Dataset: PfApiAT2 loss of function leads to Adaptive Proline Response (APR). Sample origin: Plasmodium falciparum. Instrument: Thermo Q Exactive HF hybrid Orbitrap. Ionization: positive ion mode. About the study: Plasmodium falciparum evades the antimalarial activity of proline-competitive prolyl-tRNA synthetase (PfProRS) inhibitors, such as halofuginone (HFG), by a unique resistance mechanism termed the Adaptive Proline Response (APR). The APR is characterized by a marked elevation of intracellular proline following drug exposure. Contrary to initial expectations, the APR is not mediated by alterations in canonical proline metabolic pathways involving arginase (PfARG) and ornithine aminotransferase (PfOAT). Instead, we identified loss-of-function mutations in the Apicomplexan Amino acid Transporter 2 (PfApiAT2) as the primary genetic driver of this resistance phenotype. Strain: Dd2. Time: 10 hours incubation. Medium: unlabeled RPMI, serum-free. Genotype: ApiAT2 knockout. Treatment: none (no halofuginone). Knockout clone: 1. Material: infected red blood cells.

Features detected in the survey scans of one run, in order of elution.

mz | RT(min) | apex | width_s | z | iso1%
248.087 | 8.62 | 3.0e5 | 7 | - | -
70.065 | 8.62 | 2.1e5 | 10 | - | -
161.969 | 8.63 | 5.3e5 | 17 | - | -
187.218 | 8.63 | 2.5e5 | 5 | - | -
140.996 | 8.63 | 6.5e5 | 16 | 1 | 7
145.954 | 8.64 | 3.8e5 | 19 | - | -
226.012 | 8.64 | 4.2e5 | 12 | - | -
167.013 | 8.64 | 3.5e5 | 16 | - | -
143.959 | 8.65 | 9.4e5 | 7 | - | -
139.988 | 8.65 | 6.5e5 | 17 | - | -
163.965 | 8.65 | 2.4e5 | 16 | - | -
255.101 | 8.66 | 2.6e5 | 8 | - | -
141.983 | 8.66 | 2.4e5 | 18 | - | -
276.155 | 8.66 | 2.6e5 | 4 | - | -
186.214 | 8.68 | 5.4e5 | 5 | - | -
104.071 | 8.68 | 3.6e5 | 11 | - | -
263.131 | 8.68 | 3.3e5 | 4 | - | -
187.218 | 8.68 | 2.5e5 | 6 | - | -
262.164 | 8.68 | 6.3e5 | 4 | - | -
130.017 | 8.69 | 4.6e5 | 1 | - | -
440.640 | 8.70 | 5.2e5 | 11 | - | -
126.128 | 8.70 | 3.1e5 | 30 | - | -
83.060 | 8.70 | 4.7e5 | 3 | - | -
123.081 | 8.72 | 7.9e5 | 20 | - | -
440.138 | 8.72 | 9.9e5 | 11 | 1 | 19
116.071 | 8.72 | 8.8e5 | 17 | - | -
82.537 | 8.72 | 8.5e5 | 1 | - | -
202.144 | 8.72 | 3.8e5 | 5 | - | -
440.204 | 8.72 | 2.2e5 | 4 | - | -
192.062 | 8.73 | 1.7e6 | 8 | 1 | 12
129.020 | 8.73 | 1.4e6 | 2 | - | -
111.010 | 8.73 | 1.1e6 | 1 | - | -
210.196 | 8.73 | 4.6e5 | 4 | 1 | 15
123.041 | 8.73 | 4.6e5 | 5 | - | -
154.036 | 8.73 | 2.1e5 | 6 | - | -
111.010 | 8.73 | 1.7e6 | 6 | - | -
223.989 | 8.73 | 7.8e5 | 4 | 1 | 19
203.007 | 8.73 | 5.7e5 | 8 | - | -
141.006 | 8.74 | 2.4e5 | 2 | - | -
82.537 | 8.74 | 8.1e5 | 1 | - | -
82.014 | 8.75 | 6.4e5 | 3 | - | -
268.960 | 8.75 | 4.0e5 | 5 | - | -
266.016 | 8.75 | 3.9e5 | 5 | - | -
146.117 | 8.75 | 7.2e5 | 2 | - | -
100.024 | 8.75 | 3.2e5 | 6 | - | -
129.020 | 8.75 | 1.7e6 | 6 | - | -
146.030 | 8.75 | 1.0e6 | 6 | 1 | 4
94.045 | 8.75 | 8.1e5 | 4 | - | -
265.015 | 8.76 | 1.5e6 | 5 | - | -
186.213 | 8.76 | 6.6e5 | 11 | - | -
267.013 | 8.76 | 4.0e5 | 5 | 1 | 17
179.990 | 8.76 | 3.6e5 | 8 | - | -
170.046 | 8.76 | 2.6e5 | 6 | - | -
239.016 | 8.76 | 2.1e5 | 6 | - | -
82.537 | 8.76 | 8.6e5 | 3 | - | -
131.162 | 8.76 | 6.7e5 | 28 | - | -
181.988 | 8.76 | 3.5e5 | 36 | - | -
291.976 | 8.76 | 2.8e5 | 5 | 1 | 27
103.956 | 8.76 | 2.5e5 | 41 | - | -
172.133 | 8.77 | 1.4e6 | 4 | 1 | 11
129.066 | 8.77 | 5.5e5 | 3 | - | -
187.219 | 8.77 | 3.2e5 | 5 | - | -
118.123 | 8.77 | 2.0e5 | 32 | - | -
82.014 | 8.77 | 6.4e5 | 3 | - | -
176.128 | 8.79 | 1.5e6 | 5 | 1 | 10
130.017 | 8.79 | 1.5e6 | 4 | - | -
152.038 | 8.79 | 7.3e5 | 3 | - | -
196.181 | 8.81 | 4.1e5 | 3 | - | -
85.028 | 8.82 | 3.2e5 | 4 | - | -
118.086 | 8.82 | 1.7e6 | 16 | - | -
145.049 | 8.82 | 5.6e5 | 4 | - | -
140.961 | 8.82 | 3.7e5 | 41 | - | -
530.282 | 8.83 | 1.1e6 | 8 | 1 | 26
256.639 | 8.83 | 4.3e5 | 7 | - | -
205.120 | 8.83 | 3.3e5 | 4 | - | -
82.537 | 8.83 | 2.8e5 | 2 | - | -
226.105 | 8.84 | 2.2e5 | 5 | - | -
118.065 | 8.84 | 7.6e5 | 11 | - | -
104.107 | 8.85 | 1.4e6 | 4 | - | -
163.133 | 8.85 | 1.6e6 | 51 | - | -
83.060 | 8.85 | 5.0e5 | 16 | - | -
187.219 | 8.85 | 3.0e5 | 6 | - | -
214.079 | 8.86 | 3.5e5 | 35 | - | -
89.060 | 8.87 | 2.2e5 | 24 | - | -
186.213 | 8.89 | 5.6e5 | 11 | - | -
128.019 | 8.89 | 1.5e6 | 5 | - | -
230.113 | 8.90 | 1.6e6 | 4 | - | -
146.980 | 8.90 | 8.6e5 | 13 | - | -
230.140 | 8.90 | 2.3e5 | 31 | - | -
353.219 | 8.91 | 8.2e5 | 9 | 1 | 21
104.107 | 8.92 | 1.1e6 | 1 | - | -
187.219 | 8.92 | 2.7e5 | 2 | - | -
440.250 | 8.93 | 6.4e5 | 5 | - | -
244.129 | 8.93 | 2.6e5 | 3 | 1 | 21
88.023 | 8.94 | 2.2e5 | 2 | - | -
218.984 | 8.94 | 3.0e5 | 11 | - | -
396.261 | 8.95 | 2.7e5 | 9 | 1 | 25
152.947 | 8.95 | 7.2e5 | 12 | - | -
232.928 | 8.95 | 4.4e5 | 8 | - | -
195.968 | 8.95 | 3.4e5 | 9 | - | -
273.954 | 8.95 | 2.6e5 | 8 | - | -
187.218 | 8.95 | 2.5e5 | 2 | - | -
99.531 | 8.95 | 2.1e5 | 5 | - | -
79.018 | 8.95 | 2.0e5 | 9 | - | -
102.034 | 8.96 | 2.6e5 | 5 | - | -
220.934 | 8.96 | 2.5e5 | 22 | - | -
208.039 | 8.97 | 8.3e5 | 13 | - | -
185.023 | 8.97 | 6.9e5 | 13 | - | -
168.016 | 8.97 | 3.1e5 | 15 | - | -
187.218 | 8.97 | 2.7e5 | 4 | - | -
193.973 | 8.98 | 3.6e5 | 15 | - | -
162.103 | 8.98 | 2.3e5 | 5 | - | -
214.917 | 8.98 | 5.1e5 | 6 | - | -
255.944 | 8.98 | 3.9e5 | 7 | - | -
282.904 | 8.98 | 2.3e5 | 5 | - | -
90.526 | 8.98 | 2.0e5 | 10 | - | -
104.107 | 8.99 | 1.1e6 | 15 | - | -
111.039 | 8.99 | 2.6e5 | 10 | - | -
124.087 | 9.00 | 1.7e6 | 3 | - | -
248.149 | 9.00 | 1.4e6 | 5 | 1 | 12
122.547 | 9.00 | 3.8e5 | 7 | - | -
102.034 | 9.00 | 3.0e5 | 3 | - | -
129.979 | 9.00 | 2.9e5 | 10 | - | -
186.233 | 9.00 | 2.6e5 | 43 | - | -
118.065 | 9.00 | 7.7e5 | 13 | - | -
177.957 | 9.00 | 2.9e5 | 14 | - | -
213.123 | 9.01 | 5.6e5 | 5 | - | -
163.109 | 9.02 | 2.6e5 | 4 | - | -
118.082 | 9.02 | 2.1e5 | 4 | - | -
184.094 | 9.02 | 3.0e5 | 5 | - | -
138.055 | 9.02 | 2.7e5 | 4 | - | -
162.106 | 9.04 | 3.5e5 | 3 | - | -
118.082 | 9.04 | 2.4e5 | 2 | - | -
162.106 | 9.05 | 2.5e5 | 2 | - | -
189.135 | 9.05 | 2.4e5 | 4 | - | -
216.096 | 9.06 | 2.5e5 | 16 | - | -
144.982 | 9.07 | 1.6e6 | 5 | - | -
118.082 | 9.08 | 3.8e5 | 1 | - | -
214.080 | 9.08 | 3.5e5 | 21 | - | -
118.082 | 9.10 | 5.0e5 | 2 | - | -
186.213 | 9.10 | 6.4e5 | 7 | - | -
214.079 | 9.10 | 3.5e5 | 21 | - | -
72.081 | 9.10 | 2.3e5 | 1 | - | -
139.098 | 9.10 | 2.1e5 | 4 | - | -
129.139 | 9.11 | 5.3e5 | 27 | - | -
187.218 | 9.11 | 3.4e5 | 3 | - | -
391.283 | 9.11 | 3.0e5 | 3 | - | -
119.084 | 9.14 | 5.9e5 | 5 | - | -
309.137 | 9.14 | 2.3e5 | 3 | - | -
72.081 | 9.14 | 2.2e5 | 2 | - | -
156.042 | 9.14 | 9.6e5 | 6 | 1 | 8
206.140 | 9.15 | 3.1e5 | 12 | - | -
173.078 | 9.17 | 2.0e5 | 23 | - | -
265.177 | 9.17 | 1.5e6 | 10 | 1 | 12
124.087 | 9.17 | 1.4e6 | 6 | - | -
83.060 | 9.17 | 4.9e5 | 14 | - | -
185.115 | 9.17 | 3.7e5 | 33 | - | -
89.060 | 9.17 | 2.2e5 | 60 | - | -
146.980 | 9.18 | 8.2e5 | 12 | 1 | 6
288.289 | 9.18 | 3.9e5 | 125 | - | -
72.081 | 9.20 | 2.4e5 | 3 | - | -
72.081 | 9.21 | 2.0e5 | 3 | - | -
186.233 | 9.22 | 2.6e5 | 16 | - | -
84.960 | 9.23 | 1.5e6 | 5 | - | -
190.107 | 9.23 | 2.3e5 | 3 | - | -
146.980 | 9.24 | 6.4e5 | 2 | - | -
118.065 | 9.26 | 7.1e5 | 2 | - | -
375.223 | 9.26 | 4.4e5 | 6 | - | -
72.081 | 9.26 | 2.0e5 | 1 | - | -
127.123 | 9.27 | 2.0e5 | 8 | - | -
146.980 | 9.28 | 7.5e5 | 13 | - | -
72.081 | 9.29 | 2.1e5 | 1 | - | -
84.960 | 9.30 | 1.4e6 | 5 | - | -
72.081 | 9.30 | 2.5e5 | 2 | - | -
143.997 | 9.31 | 1.1e6 | 15 | - | -
186.230 | 9.31 | 7.6e5 | 143 | - | -
186.214 | 9.31 | 6.3e5 | 2 | - | -
187.218 | 9.31 | 2.9e5 | 5 | - | -
142.026 | 9.31 | 2.6e5 | 17 | - | -
131.129 | 9.33 | 2.6e5 | 4 | - | -
132.102 | 9.34 | 8.7e5 | 2 | - | -
197.101 | 9.34 | 6.5e5 | 5 | 1 | 8
186.213 | 9.34 | 5.9e5 | 9 | - | -
292.197 | 9.34 | 5.3e5 | 4 | 1 | 10
276.101 | 9.34 | 3.8e5 | 5 | 1 | 13
158.092 | 9.34 | 3.3e5 | 5 | - | -
130.097 | 9.34 | 2.3e5 | 3 | - | -
176.116 | 9.35 | 6.2e5 | 5 | 1 | 10
187.218 | 9.35 | 2.9e5 | 4 | - | -
72.081 | 9.35 | 2.2e5 | 3 | - | -
84.960 | 9.35 | 9.8e5 | 2 | - | -
140.961 | 9.36 | 2.1e5 | 30 | - | -
130.097 | 9.36 | 2.0e5 | 3 | - | -
118.123 | 9.38 | 2.0e5 | 56 | - | -
124.087 | 9.39 | 1.1e6 | 5 | - | -
200.128 | 9.39 | 4.0e5 | 4 | - | -
142.026 | 9.39 | 2.5e5 | 16 | - | -
118.065 | 9.40 | 7.6e5 | 8 | - | -
187.218 | 9.40 | 2.7e5 | 3 | - | -
116.071 | 9.41 | 9.5e5 | 7 | - | -
